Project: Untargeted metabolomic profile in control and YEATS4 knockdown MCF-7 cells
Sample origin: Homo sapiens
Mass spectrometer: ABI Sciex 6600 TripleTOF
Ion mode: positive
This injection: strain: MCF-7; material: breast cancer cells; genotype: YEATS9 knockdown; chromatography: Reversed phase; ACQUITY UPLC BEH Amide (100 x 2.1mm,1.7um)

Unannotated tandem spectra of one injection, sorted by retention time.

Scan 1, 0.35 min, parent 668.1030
[156.0480 [4.9] 241.9690 [4.9] 293.0905 [14.2] 359.0160 [4.9] 375.0076 [15.8] 391.0002 [39.2] 409.0077 [4.9] 496.0384 [12.9] 502.0694 [10.8] 503.0745 [32.8] 511.0525 [22.1] 512.0346 [8.1] 514.0464 [4.9] 516.0750 [100.0] 524.0262 [4.9] 528.0166 [9.1] 535.0638 [4.9] 556.0449 [8.1] 607.4193 [4.9] 622.1099 [6.5] 651.0958 [12.4] 668.1028 [97.3]]

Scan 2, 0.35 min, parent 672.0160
[156.0480 [12.4] 185.0189 [12.4] 188.1190 [12.4] 230.7796 [12.4] 245.2087 [12.4] 267.1969 [24.8] 272.7643 [12.4] 293.0857 [12.4] 318.7346 [12.4] 336.3852 [12.4] 366.0911 [12.4] 367.9165 [12.4] 375.0103 [24.8] 380.8708 [24.8] 391.0114 [49.6] 409.0304 [12.4] 457.1044 [12.4] 459.2853 [12.4] 460.4064 [12.4] 482.9793 [12.4] 496.0415 [24.8] 503.0902 [24.8] 511.0397 [37.2] 516.0654 [100.0] 526.5225 [24.8] 630.9781 [24.8] 651.1245 [24.8] 668.1100 [67.2]]

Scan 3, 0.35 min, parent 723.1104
[57.0607 [50.0] 130.8237 [50.0] 161.1825 [50.0] 204.9747 [50.0] 260.8442 [50.0] 321.2335 [100.0] 366.9629 [50.0] 367.3452 [50.0] 382.7408 [50.0] 429.6577 [50.0] 430.7479 [50.0] 482.6582 [50.0] 490.0003 [50.0] 492.6887 [50.0] 539.4255 [50.0] 571.0544 [50.0] 573.0409 [50.0] 593.8525 [50.0] 597.0899 [50.0] 603.2942 [50.0] 625.9295 [50.0] 638.0547 [50.0] 645.6957 [50.0] 663.4720 [50.0] 678.7630 [50.0] 682.1357 [50.0] 689.5223 [50.0] 695.7064 [50.0]]

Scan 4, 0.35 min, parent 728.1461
[41.0379 [7.0] 83.1053 [7.0] 113.1405 [7.0] 155.9884 [7.0] 213.2066 [7.0] 232.2037 [7.0] 239.2593 [7.0] 286.8779 [7.0] 320.0382 [7.0] 327.1674 [7.0] 331.1833 [7.0] 354.1965 [7.0] 375.0131 [7.0] 389.6647 [7.0] 399.0727 [7.0] 409.9262 [7.0] 415.4105 [7.0] 434.7942 [7.0] 502.5766 [7.0] 563.4730 [7.0] 587.0670 [7.0] 603.5670 [7.0] 616.2629 [7.0] 624.6012 [7.0] 632.5748 [14.0] 668.1100 [7.0] 683.0646 [7.0] 728.1401 [100.0]]

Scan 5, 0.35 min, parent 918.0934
[64.0730 [12.4] 86.9408 [24.7] 147.0082 [12.4] 151.1780 [12.4] 322.6961 [12.4] 349.1417 [12.4] 356.2334 [12.4] 388.4423 [12.4] 428.9006 [12.4] 464.8045 [12.4] 472.5201 [12.4] 482.2322 [12.4] 516.0718 [12.4] 525.5684 [12.4] 546.6304 [12.4] 612.9669 [12.4] 633.7595 [12.4] 643.4906 [12.4] 649.1071 [12.4] 668.1028 [100.0] 674.8984 [12.4] 700.4034 [12.4] 706.4268 [12.4] 728.1439 [24.7] 741.8256 [12.4] 757.2117 [12.4] 776.6752 [12.4] 796.9927 [12.4]]

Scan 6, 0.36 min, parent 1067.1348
[56.8910 [33.3] 87.8618 [33.3] 118.0846 [33.3] 136.9621 [33.3] 143.0345 [33.3] 191.8284 [33.3] 219.2533 [33.3] 286.0573 [33.3] 323.0977 [33.3] 335.2443 [33.3] 339.3067 [33.3] 341.4016 [33.3] 367.1567 [33.3] 386.0252 [33.3] 474.5721 [33.3] 477.3192 [33.3] 539.9250 [33.3] 574.7950 [33.3] 596.5921 [33.3] 615.5653 [33.3] 620.6946 [33.3] 639.2126 [33.3] 663.3273 [33.3] 665.0114 [33.3] 668.1064 [100.0] 731.6445 [33.3] 822.6475 [33.3] 1026.1188 [66.7]]

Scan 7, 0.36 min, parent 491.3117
[57.0673 [20.5] 121.0933 [5.9] 149.0874 [34.4] 205.1446 [7.8] 267.0270 [11.2] 323.0872 [38.7] 379.1498 [100.0] 435.2042 [62.5]]

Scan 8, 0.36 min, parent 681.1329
[59.8967 [18.0] 139.0722 [35.9] 153.0326 [35.9] 188.2212 [18.0] 205.1659 [35.9] 241.7483 [35.9] 258.1411 [18.0] 263.9448 [18.0] 276.2476 [18.0] 285.2876 [18.0] 286.0810 [18.0] 288.1504 [18.0] 293.8345 [18.0] 294.9726 [18.0] 323.1128 [35.9] 333.8357 [35.9] 379.1804 [100.0] 392.2017 [35.9] 420.1646 [35.9] 435.2544 [53.9] 497.5232 [35.9] 529.1022 [35.9] 607.4332 [35.9] 608.4277 [53.9] 635.1188 [35.9] 664.1166 [35.9] 664.4860 [89.8] 668.7677 [35.9]]

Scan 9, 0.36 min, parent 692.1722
[202.0956 [1.0] 277.1125 [1.0] 311.2718 [1.0] 403.0495 [1.6] 414.3714 [1.0] 416.3190 [1.0] 446.0991 [0.5] 448.0455 [0.5] 449.0992 [0.5] 450.1183 [0.5] 467.1769 [0.5] 469.0773 [0.5] 470.1006 [0.5] 472.8378 [0.5] 480.5425 [1.0] 482.8990 [0.5] 484.3764 [0.5] 486.1441 [0.5] 488.1510 [0.5] 489.8821 [0.5] 498.1252 [0.5] 500.1535 [1.0] 576.1942 [1.0] 582.6046 [1.0] 604.1816 [1.0] 630.1912 [1.0] 648.1693 [1.0] 692.1745 [100.0]]

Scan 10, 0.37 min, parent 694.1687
[694.1688 [100.0]]

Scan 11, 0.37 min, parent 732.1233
[694.1688 [100.0] 732.1160 [5.1]]

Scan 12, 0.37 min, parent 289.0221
[68.9987 [100.0] 107.8656 [100.0] 178.0137 [100.0] 187.1966 [85.7] 189.8265 [85.7] 190.8346 [100.0] 192.0538 [85.7] 192.9897 [85.7] 197.8419 [85.7] 198.7760 [85.7] 199.0575 [85.7] 199.8037 [85.7] 201.1547 [85.7] 201.2584 [85.7] 205.2131 [85.7] 207.8750 [100.0] 208.1587 [85.7] 209.0457 [100.0] 209.8043 [85.7] 210.9886 [85.7] 213.2256 [85.7] 213.9095 [85.7] 214.9116 [85.7] 215.2537 [85.7] 219.9157 [85.7] 220.1283 [85.7] 220.9652 [85.7] 243.0623 [100.0]]
